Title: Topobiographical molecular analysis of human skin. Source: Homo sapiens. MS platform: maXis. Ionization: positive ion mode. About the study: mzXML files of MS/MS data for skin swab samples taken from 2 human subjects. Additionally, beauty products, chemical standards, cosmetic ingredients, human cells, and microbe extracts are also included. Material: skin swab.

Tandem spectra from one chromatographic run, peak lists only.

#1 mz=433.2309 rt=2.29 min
m/z | I(rel)
----- | -----
110.066 | 13
139.037 | 15
181.044 | 14
203.064 | 17
219.082 | 12
231.167 | 33
256.124 | 12
257.135 | 19
284.049 | 16
284.122 | 100
286.127 | 21
302.130 | 23
303.141 | 15
304.132 | 14

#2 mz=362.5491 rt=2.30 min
m/z | I(rel)
----- | -----
105.032 | 29
143.117 | 27
163.074 | 100
164.076 | 16
165.085 | 10
171.111 | 25
193.080 | 9
213.159 | 10
214.162 | 8
229.111 | 9
262.133 | 9
307.184 | 9
343.150 | 24
360.208 | 11

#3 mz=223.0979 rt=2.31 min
m/z | I(rel)
----- | -----
99.044 | 6
111.042 | 7
116.067 | 9
119.082 | 6
123.081 | 12
123.114 | 30
141.966 | 6
151.039 | 7
180.077 | 8
189.124 | 7
191.041 | 6
207.133 | 17
213.076 | 6
223.094 | 100

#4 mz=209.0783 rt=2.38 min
m/z | I(rel)
----- | -----
123.079 | 13
123.116 | 13
124.086 | 8
131.082 | 11
133.100 | 8
149.059 | 10
149.097 | 13
179.138 | 12
189.087 | 11
191.145 | 12
201.022 | 8
207.099 | 9
207.135 | 19
209.076 | 100

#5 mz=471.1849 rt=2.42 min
m/z | I(rel)
----- | -----
140.042 | 10
205.088 | 10
209.078 | 21
228.130 | 13
243.086 | 28
245.080 | 10
283.149 | 11
316.695 | 10
373.717 | 12
389.218 | 11
409.121 | 10
410.751 | 10
469.154 | 15
471.180 | 100

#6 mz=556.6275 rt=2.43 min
m/z | I(rel)
----- | -----
129.101 | 6
163.076 | 4
186.122 | 6
270.147 | 4
283.148 | 9
284.150 | 4
337.103 | 4
347.146 | 27
348.150 | 5
366.138 | 4
377.157 | 10
550.959 | 4
554.937 | 4
556.624 | 100

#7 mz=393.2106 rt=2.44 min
m/z | I(rel)
----- | -----
105.029 | 8
120.081 | 8
125.069 | 8
137.058 | 8
153.049 | 9
251.045 | 10
252.059 | 8
260.103 | 25
261.105 | 8
278.116 | 11
295.126 | 8
355.081 | 8
391.192 | 14
393.207 | 100

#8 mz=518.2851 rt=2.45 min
m/z | I(rel)
----- | -----
110.069 | 3
129.100 | 8
169.096 | 3
171.078 | 2
186.123 | 2
187.104 | 4
189.083 | 3
199.068 | 3
253.092 | 4
352.163 | 3
382.703 | 3
480.216 | 3
512.281 | 4
518.281 | 100

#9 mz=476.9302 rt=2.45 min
m/z | I(rel)
----- | -----
129.101 | 8
138.124 | 9
143.117 | 12
163.073 | 19
171.110 | 27
172.111 | 9
228.134 | 8
245.076 | 12
263.084 | 14
281.198 | 8
283.145 | 7
299.209 | 8
315.171 | 9
476.927 | 100

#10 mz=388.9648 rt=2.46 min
m/z | I(rel)
----- | -----
110.070 | 22
129.102 | 17
159.111 | 19
225.146 | 17
237.134 | 15
252.130 | 14
253.092 | 38
270.142 | 24
280.130 | 17
365.189 | 16
384.460 | 100
384.710 | 90
384.959 | 32
388.962 | 72

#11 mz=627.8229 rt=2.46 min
m/z | I(rel)
----- | -----
187.108 | 7
229.115 | 6
247.129 | 6
253.094 | 15
265.143 | 13
281.133 | 9
283.150 | 45
347.678 | 7
352.163 | 15
365.132 | 18
365.188 | 7
366.132 | 10
447.246 | 9
627.819 | 100

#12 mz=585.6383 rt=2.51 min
m/z | I(rel)
----- | -----
110.071 | 5
129.101 | 11
186.122 | 2
199.070 | 3
217.081 | 3
229.119 | 3
267.155 | 4
283.149 | 3
337.103 | 3
471.872 | 3
481.737 | 3
580.364 | 3
583.200 | 3
585.636 | 100
